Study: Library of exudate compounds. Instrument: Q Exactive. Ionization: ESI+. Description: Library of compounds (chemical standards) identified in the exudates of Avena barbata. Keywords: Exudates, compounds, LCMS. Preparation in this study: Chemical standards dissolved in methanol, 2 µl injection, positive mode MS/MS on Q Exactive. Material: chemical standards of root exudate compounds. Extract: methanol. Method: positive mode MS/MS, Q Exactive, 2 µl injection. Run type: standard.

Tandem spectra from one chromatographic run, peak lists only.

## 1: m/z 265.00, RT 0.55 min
[
241.9881|100
223.9774|63
256.0038|35
]

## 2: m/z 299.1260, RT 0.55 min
[
187.0016|100
130.9390|36
243.0643|14
153.0142|10
283.1757|6
57.0710|3
]

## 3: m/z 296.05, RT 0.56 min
[
184.0202|100
240.0824|66
250.9882|31
269.0360|19
88.0766|10
101.0608|6
59.0503|6
73.0912|5
98.8773|4
]

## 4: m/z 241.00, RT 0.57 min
[
213.9932|100
232.0039|69
223.9776|47
209.0608|8
]

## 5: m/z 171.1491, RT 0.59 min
[
171.1498|100
89.0718|51
72.0454|24
83.0865|6
]

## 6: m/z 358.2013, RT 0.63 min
[
191.1072|100
358.2020|41
161.0966|12
192.1110|6
135.0810|4
]

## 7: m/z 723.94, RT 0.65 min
[
473.9590|100
464.9586|56
696.9255|27
465.9530|9
]

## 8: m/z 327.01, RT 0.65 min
[
98.9850|100
174.9927|55
251.0010|22
]

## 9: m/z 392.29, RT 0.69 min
[
149.0238|100
167.0345|33
71.0865|24
150.0272|19
57.0710|11
141.1142|7
168.0377|6
279.1603|5
142.1177|4
]

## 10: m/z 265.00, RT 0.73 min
[
241.9881|100
223.9774|63
256.0038|35
]

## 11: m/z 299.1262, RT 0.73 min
[
187.0017|100
130.9389|35
243.0644|14
153.0137|8
283.1755|8
]

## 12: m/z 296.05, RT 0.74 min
[
184.0198|100
240.0831|48
88.0768|20
250.9880|19
269.0356|10
59.0502|6
101.0604|5
191.8828|5
106.1183|4
87.0448|4
59.0140|3
]

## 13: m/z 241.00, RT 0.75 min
[
213.9931|100
232.0039|70
223.9776|55
209.0600|8
]

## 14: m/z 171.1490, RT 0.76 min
[
171.1497|100
89.0718|46
72.0454|19
83.0866|5
101.0604|2
]

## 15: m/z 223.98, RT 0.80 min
[
149.0237|100
177.0542|50
150.0276|12
196.9665|8
178.0593|8
89.0605|8
163.0747|8
212.8822|7
102.9904|7
81.0815|6
65.0153|5
]

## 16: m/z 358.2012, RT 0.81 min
[
191.1073|100
358.2022|44
161.0967|14
192.1108|6
173.0966|4
]

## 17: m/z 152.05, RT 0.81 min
[
152.0478|100
59.0740|16
58.0662|12
89.0605|9
59.0502|2
129.9708|1
111.0677|1
59.0024|1
64.9317|1
59.0076|1
]

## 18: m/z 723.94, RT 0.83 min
[
473.9593|100
464.9592|48
696.9274|24
465.9528|8
446.9453|3
]

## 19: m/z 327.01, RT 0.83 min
[
98.9850|100
174.9928|57
251.0008|20
327.0082|3
]

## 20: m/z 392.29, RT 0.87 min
[
149.0238|100
167.0343|31
71.0865|24
150.0272|17
57.0710|11
168.0380|6
141.1142|5
142.1181|4
279.1593|4
113.1332|3
]

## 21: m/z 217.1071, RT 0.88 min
[
217.1067|100
173.0813|49
155.0708|32
111.0448|19
129.0552|10
89.0605|8
130.0328|6
199.0974|3
101.0603|3
147.0663|2
83.0499|2
138.9064|2
]

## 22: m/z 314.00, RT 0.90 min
[
91.0551|100
149.0239|53
272.9704|41
92.0583|10
150.0270|7
]

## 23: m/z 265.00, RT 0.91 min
[
241.9881|100
223.9774|67
256.0037|36
]

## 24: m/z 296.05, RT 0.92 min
[
184.0201|100
240.0824|59
250.9889|24
269.0352|12
88.0767|10
256.0059|8
87.0448|8
59.0503|7
243.9059|5
103.0738|4
]

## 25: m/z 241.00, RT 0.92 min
[
213.9930|100
232.0037|68
223.9775|51
209.0611|5
]

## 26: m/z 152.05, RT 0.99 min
[
152.0477|100
59.0741|15
58.0661|11
89.0605|8
59.0503|2
134.0605|1
111.0928|1
119.9005|1
]

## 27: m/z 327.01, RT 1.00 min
[
98.9849|100
174.9927|60
251.0004|21
]

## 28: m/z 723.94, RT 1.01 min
[
473.9593|100
464.9586|54
696.9313|26
465.9530|7
446.9484|4
687.9257|3
]

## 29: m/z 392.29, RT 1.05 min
[
149.0238|100
167.0345|28
71.0866|24
150.0273|18
57.0710|12
141.1140|6
168.0375|6
279.1609|4
142.1178|4
]

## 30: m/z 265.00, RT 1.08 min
[
241.9883|100
223.9776|61
256.0040|36
]

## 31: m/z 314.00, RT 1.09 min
[
91.0551|100
149.0240|54
272.9706|40
92.0582|11
150.0273|8
205.0869|5
]

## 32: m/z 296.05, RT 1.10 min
[
184.0197|100
240.0829|53
88.0767|16
250.9880|9
59.0503|8
269.0350|6
236.8095|4
117.0914|4
75.9117|4
206.7724|4
206.0948|3
117.0767|3
89.0384|3
]

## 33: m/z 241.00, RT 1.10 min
[
213.9932|100
232.0040|67
223.9777|51
209.0603|5
]

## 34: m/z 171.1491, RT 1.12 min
[
171.1498|100
89.0719|47
72.0454|22
83.0867|4
]

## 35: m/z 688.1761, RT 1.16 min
[
355.0711|100
357.0692|91
356.0716|88
371.1027|64
372.1031|59
299.0609|56
223.0642|52
373.1023|48
91.0583|41
361.0274|41
431.0884|39
300.0627|38
301.0605|30
73.0479|29
430.0913|28
360.0301|27
432.0889|27
285.0104|25
359.0308|22
237.0802|20
225.0443|20
224.0652|20
358.0701|20
297.0826|19
362.0284|18
433.0874|16
286.0102|15
287.0085|14
429.0900|14
167.0558|13
239.0956|13
226.0440|12
374.0829|11
225.0634|11
298.0839|10
363.0265|9
]

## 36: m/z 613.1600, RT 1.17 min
[
299.0618|100
355.0708|97
357.0686|86
356.0713|75
297.0832|52
300.0630|44
223.0643|40
358.0688|30
298.0838|23
301.0605|22
239.0954|18
285.0098|15
224.0648|13
225.0431|11
240.0963|11
287.0082|11
241.0930|11
281.0514|10
373.0790|10
286.0099|9
371.1017|8
167.0559|8
374.0810|7
596.1393|7
372.1031|7
91.0582|6
375.0794|6
417.0353|6
149.0455|5
221.0847|5
420.9953|4
282.0512|4
226.0427|4
595.1407|4
302.0611|3
359.0663|3
]

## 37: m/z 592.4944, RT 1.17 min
[
295.2278|100
277.2171|90
189.1128|29
195.1385|23
81.0708|22
67.0553|16
95.0864|16
125.0967|16
575.4689|14
93.0707|14
139.1122|14
161.1330|14
135.1173|12
109.1019|12
355.0711|12
121.1018|11
149.1330|11
97.1020|11
263.2379|10
173.1175|10
83.0864|10
99.0812|10
296.2310|10
107.0863|10
133.1017|10
278.2205|10
259.2064|9
179.1436|9
151.1123|9
147.1174|8
155.1072|8
123.1174|8
475.3802|8
403.3589|8
71.0866|7
79.0551|7
]

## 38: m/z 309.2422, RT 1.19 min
[
277.2169|100
309.2431|35
81.0708|16
179.1435|14
93.0707|13
139.1121|13
135.1173|13
278.2202|13
99.0812|12
95.0863|12
151.1122|11
259.2065|11
67.0553|11
291.2326|11
121.1017|11
147.1172|10
161.1331|9
107.0863|9
71.0865|9
133.1017|9
149.1330|9
109.1019|8
69.0709|8
125.0966|8
241.1956|7
79.0552|7
203.1280|7
83.0864|7
119.0861|6
105.0706|6
175.1486|6
193.1229|5
97.1019|5
231.2114|5
95.0500|5
163.1487|5
]

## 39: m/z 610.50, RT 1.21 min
[
355.0707|100
356.0714|26
239.0955|23
299.0623|22
295.2275|19
277.2168|17
285.0103|14
575.4680|8
415.0378|6
167.0558|6
418.9966|6
221.0848|5
373.0823|5
557.4585|4
149.0453|4
300.0627|4
240.0963|4
371.1021|3
263.2377|3
91.0583|3
]

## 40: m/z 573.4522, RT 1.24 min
[
573.4532|100
555.4427|66
277.2170|48
261.2220|34
295.2277|26
95.0863|17
81.0708|17
279.2329|16
121.1018|12
537.4331|12
243.2114|12
556.4464|12
149.1330|11
387.3269|11
135.1173|10
67.0553|10
459.3486|10
147.1173|9
93.0707|9
473.3643|9
107.0863|8
109.1019|8
303.2327|8
161.1330|8
189.1129|7
133.1017|7
401.3431|7
97.1020|7
278.2207|6
443.3549|6
173.1337|6
125.0966|6
79.0551|6
139.1123|6
293.2113|6
119.0861|6
]
